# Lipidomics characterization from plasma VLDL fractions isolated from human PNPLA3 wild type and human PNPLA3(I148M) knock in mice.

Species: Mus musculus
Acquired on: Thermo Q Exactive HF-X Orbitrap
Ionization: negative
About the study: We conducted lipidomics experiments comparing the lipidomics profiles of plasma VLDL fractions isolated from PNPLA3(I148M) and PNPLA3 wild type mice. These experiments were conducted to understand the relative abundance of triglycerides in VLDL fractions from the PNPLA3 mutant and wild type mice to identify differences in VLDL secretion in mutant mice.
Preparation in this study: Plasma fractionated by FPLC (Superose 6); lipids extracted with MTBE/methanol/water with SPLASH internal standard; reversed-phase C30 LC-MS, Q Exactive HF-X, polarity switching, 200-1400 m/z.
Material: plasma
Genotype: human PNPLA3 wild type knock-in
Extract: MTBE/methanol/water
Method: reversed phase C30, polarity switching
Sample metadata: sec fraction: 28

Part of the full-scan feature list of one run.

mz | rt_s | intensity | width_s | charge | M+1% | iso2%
493.820 | 1524 | 7.8e4 | 6 | - | - | -
272.960 | 1525 | 1.4e5 | 9 | - | - | -
273.085 | 1525 | 1.2e5 | 10 | - | - | -
362.876 | 1526 | 3.3e5 | 11 | - | - | -
288.937 | 1526 | 2.3e5 | 5 | - | - | -
367.907 | 1526 | 1.9e5 | 12 | - | - | -
420.842 | 1526 | 1.7e5 | 5 | - | - | -
303.887 | 1526 | 1.3e5 | 14 | - | - | -
260.916 | 1526 | 1.3e5 | 11 | - | - | -
245.089 | 1526 | 1.2e5 | 7 | - | - | -
301.889 | 1526 | 1.1e5 | 14 | - | - | -
229.921 | 1527 | 3.3e5 | 5 | - | - | -
500.785 | 1527 | 3.2e5 | 12 | - | - | -
390.871 | 1527 | 3.1e5 | 4 | 1 | 21 | -
511.793 | 1527 | 3.0e5 | 5 | - | - | -
222.878 | 1527 | 2.6e5 | 4 | - | - | -
557.834 | 1527 | 2.6e5 | 14 | - | - | -
248.993 | 1527 | 2.6e5 | 29 | - | - | -
366.906 | 1527 | 2.5e5 | 4 | - | - | -
205.839 | 1527 | 2.4e5 | 13 | - | - | -
207.837 | 1527 | 2.2e5 | 5 | - | - | -
229.937 | 1527 | 2.1e5 | 5 | - | - | -
252.917 | 1527 | 2.0e5 | 5 | - | - | -
223.902 | 1527 | 1.8e5 | 4 | - | - | -
209.926 | 1527 | 1.6e5 | 5 | - | - | -
304.870 | 1527 | 1.6e5 | 5 | - | - | -
219.878 | 1527 | 1.6e5 | 4 | - | - | -
216.880 | 1527 | 1.5e5 | 5 | - | - | -
220.877 | 1527 | 1.4e5 | 3 | - | - | -
285.909 | 1527 | 1.4e5 | 15 | - | - | -
204.980 | 1527 | 1.4e5 | 6 | - | - | -
218.878 | 1527 | 1.1e5 | 5 | - | - | -
656.716 | 1527 | 1.1e5 | 12 | - | - | -
221.879 | 1527 | 9.8e4 | 5 | - | - | -
471.943 | 1528 | 3.2e5 | 12 | - | - | -
281.084 | 1528 | 1.2e5 | 24 | - | - | -
248.904 | 1529 | 3.5e5 | 14 | - | - | -
259.936 | 1530 | 3.0e5 | 7 | - | - | -
224.815 | 1530 | 1.5e5 | 19 | - | - | -
235.933 | 1530 | 7.9e4 | 9 | - | - | -
212.911 | 1531 | 1.6e5 | 16 | - | - | -
306.106 | 1533 | 2.2e5 | 20 | - | - | -
248.997 | 1534 | 1.2e5 | 21 | - | - | -
210.884 | 1534 | 8.2e4 | 9 | - | - | -
502.781 | 1536 | 9.6e4 | 6 | - | - | -
660.710 | 1538 | 2.6e5 | 8 | - | - | -
511.793 | 1538 | 2.0e5 | 11 | - | - | -
233.126 | 1539 | 1.1e5 | 29 | - | - | -
365.885 | 1539 | 8.2e4 | 12 | - | - | -
248.905 | 1541 | 1.7e5 | 4 | - | - | -
203.060 | 1541 | 1.2e5 | 24 | - | - | -
225.897 | 1547 | 3.0e5 | 4 | - | - | -
249.048 | 1547 | 2.8e5 | 5 | - | - | -
434.872 | 1548 | 8.2e4 | 22 | - | - | -
570.847 | 1550 | 7.6e4 | 22 | - | - | -
372.902 | 1551 | 1.7e5 | 30 | - | - | -
440.889 | 1551 | 1.3e5 | 31 | - | - | -
502.860 | 1553 | 9.1e4 | 20 | - | - | -
225.897 | 1555 | 1.6e5 | 4 | - | - | -
352.854 | 1555 | 1.4e5 | 3 | - | - | -
215.868 | 1555 | 1.1e5 | 4 | - | - | -
249.002 | 1555 | 1.1e5 | 24 | - | - | -
248.958 | 1558 | 2.5e5 | 14 | - | - | -
248.899 | 1559 | 2.8e5 | 15 | - | - | -
249.045 | 1562 | 2.9e5 | 42 | - | - | -
248.905 | 1564 | 2.0e5 | 5 | - | - | -
248.945 | 1566 | 1.0e5 | 6 | - | - | -
248.940 | 1567 | 1.3e5 | 24 | - | - | -
248.997 | 1568 | 9.5e4 | 18 | - | - | -
249.050 | 1570 | 1.5e5 | 6 | - | - | -
215.868 | 1570 | 7.8e4 | 5 | - | - | -
248.899 | 1584 | 2.3e5 | 8 | - | - | -
248.945 | 1586 | 1.3e5 | 6 | - | - | -
248.997 | 1587 | 8.2e4 | 19 | - | - | -
249.050 | 1588 | 1.6e5 | 5 | - | - | -
352.854 | 1592 | 1.2e5 | 9 | - | - | -
273.034 | 1592 | 1.1e5 | 5 | - | - | -
215.868 | 1592 | 1.0e5 | 6 | - | - | -
248.941 | 1592 | 1.0e5 | 14 | - | - | -
225.897 | 1592 | 8.5e4 | 11 | - | - | -
248.905 | 1592 | 1.8e5 | 8 | - | - | -
248.954 | 1594 | 1.2e5 | 8 | - | - | -
200.919 | 1600 | 1.6e5 | 67 | - | - | -
248.902 | 1602 | 2.8e5 | 22 | - | - | -
249.049 | 1604 | 2.1e5 | 12 | - | - | -
249.006 | 1610 | 1.2e5 | 11 | - | - | -
248.944 | 1610 | 9.6e4 | 8 | - | - | -
202.918 | 1611 | 1.4e5 | 53 | - | - | -
249.045 | 1614 | 2.6e5 | 7 | - | - | -
249.050 | 1615 | 1.9e5 | 7 | - | - | -
248.997 | 1616 | 8.9e4 | 24 | - | - | -
248.945 | 1617 | 9.8e4 | 5 | - | - | -
249.042 | 1619 | 2.1e5 | 13 | - | - | -
248.905 | 1630 | 2.4e5 | 24 | - | - | -
248.949 | 1630 | 8.1e4 | 15 | - | - | -
248.944 | 1632 | 1.3e5 | 5 | - | - | -
248.965 | 1643 | 2.6e5 | 6 | - | - | -
248.897 | 1643 | 2.2e5 | 15 | - | - | -
248.949 | 1643 | 8.2e4 | 7 | - | - | -
248.939 | 1644 | 9.5e4 | 9 | - | - | -
